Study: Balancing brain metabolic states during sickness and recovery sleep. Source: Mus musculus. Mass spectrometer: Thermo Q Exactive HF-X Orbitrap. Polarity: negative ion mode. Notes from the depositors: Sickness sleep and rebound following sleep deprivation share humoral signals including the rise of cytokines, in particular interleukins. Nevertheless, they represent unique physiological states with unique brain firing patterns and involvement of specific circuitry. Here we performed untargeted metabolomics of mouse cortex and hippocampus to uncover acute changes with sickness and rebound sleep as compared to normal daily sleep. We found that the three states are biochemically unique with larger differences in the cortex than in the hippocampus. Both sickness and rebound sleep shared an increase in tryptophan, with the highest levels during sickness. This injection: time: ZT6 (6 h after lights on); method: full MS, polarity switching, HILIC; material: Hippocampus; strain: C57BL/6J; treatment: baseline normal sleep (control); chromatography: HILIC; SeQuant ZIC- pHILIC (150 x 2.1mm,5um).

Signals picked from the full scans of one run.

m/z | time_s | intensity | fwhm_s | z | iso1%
191.0133 | 685 | 4.6e5 | 6 | - | -
93.0343 | 686 | 4.4e6 | 13 | - | -
190.9975 | 686 | 6.2e5 | 12 | - | -
191.0239 | 686 | 5.3e5 | 11 | - | -
154.9653 | 686 | 3.3e5 | 15 | - | -
143.1073 | 687 | 3.5e6 | 4 | - | -
174.9758 | 687 | 2.7e6 | 10 | - | -
366.9828 | 687 | 1.4e6 | 11 | - | -
191.0144 | 687 | 5.9e5 | 6 | - | -
190.9991 | 687 | 4.1e5 | 9 | - | -
528.8628 | 687 | 4.0e5 | 38 | - | -
147.0295 | 687 | 3.8e5 | 16 | - | -
193.0235 | 688 | 1.2e6 | 11 | - | -
174.9394 | 688 | 1.1e6 | 6 | - | -
87.0085 | 688 | 6.2e5 | 10 | - | -
156.9510 | 688 | 4.0e5 | 30 | - | -
214.9362 | 689 | 3.4e6 | 4 | - | -
85.0293 | 689 | 3.1e6 | 6 | - | -
133.0866 | 689 | 8.4e5 | 27 | - | -
129.0383 | 689 | 6.1e5 | 97 | - | -
119.0346 | 689 | 3.2e5 | 12 | - | -
103.9986 | 689 | 3.1e5 | 124 | - | -
73.0293 | 690 | 3.5e6 | 13 | 1 | 4
89.0242 | 690 | 3.1e6 | 19 | - | -
174.9369 | 690 | 2.9e6 | 6 | - | -
93.0343 | 692 | 4.8e6 | 3 | - | -
217.8928 | 692 | 5.4e5 | 8 | - | -
612.7569 | 692 | 4.0e5 | 10 | - | -
326.8447 | 692 | 3.0e5 | 12 | - | -
121.0291 | 693 | 4.2e6 | 7 | - | -
143.1074 | 693 | 3.6e6 | 6 | - | -
168.9904 | 693 | 2.0e6 | 10 | - | -
514.9516 | 693 | 1.3e6 | 8 | - | -
305.8748 | 693 | 6.8e5 | 10 | 2 | 50
350.9326 | 693 | 6.1e5 | 67 | - | -
307.8755 | 693 | 4.0e5 | 7 | - | -
306.8749 | 693 | 3.3e5 | 10 | - | -
101.0605 | 694 | 4.1e6 | 12 | - | -
138.0193 | 694 | 3.7e6 | 19 | - | -
174.9380 | 694 | 3.6e6 | 20 | - | -
87.0449 | 694 | 3.6e6 | 22 | - | -
132.0298 | 694 | 4.3e5 | 88 | - | -
690.9160 | 694 | 3.2e5 | 11 | - | -
205.0348 | 695 | 2.7e6 | 7 | 1 | 6
127.0510 | 695 | 4.6e5 | 6 | - | -
394.8364 | 695 | 3.7e5 | 30 | - | -
314.8989 | 697 | 3.5e6 | 9 | - | -
73.0293 | 697 | 3.3e6 | 11 | - | -
174.9518 | 697 | 3.0e6 | 17 | - | -
115.0397 | 698 | 1.0e6 | 92 | 1 | 9
350.9076 | 698 | 5.8e5 | 32 | - | -
93.0343 | 699 | 4.4e6 | 9 | - | -
174.9744 | 699 | 2.6e6 | 7 | - | -
138.0193 | 701 | 3.8e6 | 16 | - | -
214.9362 | 701 | 3.2e6 | 9 | - | -
174.9366 | 701 | 2.4e6 | 6 | - | -
89.0242 | 701 | 2.3e6 | 19 | - | -
84.0088 | 701 | 2.0e6 | 10 | - | -
368.9985 | 701 | 3.5e5 | 8 | - | -
157.1229 | 702 | 4.8e6 | 25 | - | -
174.9520 | 702 | 2.8e6 | 25 | - | -
156.9294 | 703 | 7.2e5 | 9 | - | -
462.0659 | 703 | 4.9e5 | 8 | - | -
101.0605 | 704 | 4.5e6 | 22 | - | -
176.9602 | 704 | 4.4e6 | 8 | - | -
121.0291 | 704 | 4.1e6 | 12 | - | -
174.9374 | 704 | 2.3e6 | 4 | - | -
174.9423 | 704 | 4.9e5 | 6 | - | -
96.9693 | 705 | 3.3e6 | 7 | - | -
129.0917 | 705 | 2.9e6 | 17 | - | -
230.5291 | 705 | 6.3e5 | 8 | - | -
173.0088 | 705 | 4.3e5 | 9 | - | -
254.9225 | 705 | 3.7e5 | 45 | - | -
454.8347 | 705 | 3.2e5 | 18 | - | -
143.1073 | 706 | 3.8e6 | 18 | - | -
176.9354 | 706 | 2.5e6 | 73 | - | -
93.0343 | 707 | 4.8e6 | 12 | - | -
219.1749 | 707 | 4.3e6 | 69 | - | -
174.9607 | 707 | 2.6e6 | 57 | - | -
174.9384 | 707 | 1.9e6 | 7 | - | -
174.9633 | 707 | 8.4e5 | 8 | - | -
174.9434 | 707 | 6.0e5 | 22 | - | -
889.8007 | 707 | 4.1e5 | 15 | - | -
256.9017 | 708 | 4.7e6 | 21 | - | -
174.9745 | 708 | 2.5e6 | 9 | - | -
296.8815 | 708 | 7.8e5 | 17 | - | -
133.0866 | 708 | 5.5e5 | 111 | - | -
135.9447 | 708 | 4.1e5 | 66 | - | -
96.9693 | 710 | 3.1e6 | 8 | - | -
156.9615 | 710 | 7.1e5 | 6 | - | -
112.0513 | 711 | 2.4e6 | 6 | - | -
432.8652 | 711 | 1.2e6 | 22 | - | -
147.9371 | 711 | 3.9e5 | 21 | - | -
96.9598 | 712 | 7.2e5 | 35 | - | -
156.9292 | 712 | 6.5e5 | 6 | - | -
174.9983 | 712 | 3.8e5 | 19 | - | -
157.1229 | 713 | 4.4e6 | 6 | - | -
174.9369 | 713 | 2.2e6 | 7 | - | -
278.8710 | 713 | 4.0e5 | 17 | - | -
138.0193 | 714 | 3.5e6 | 4 | - | -
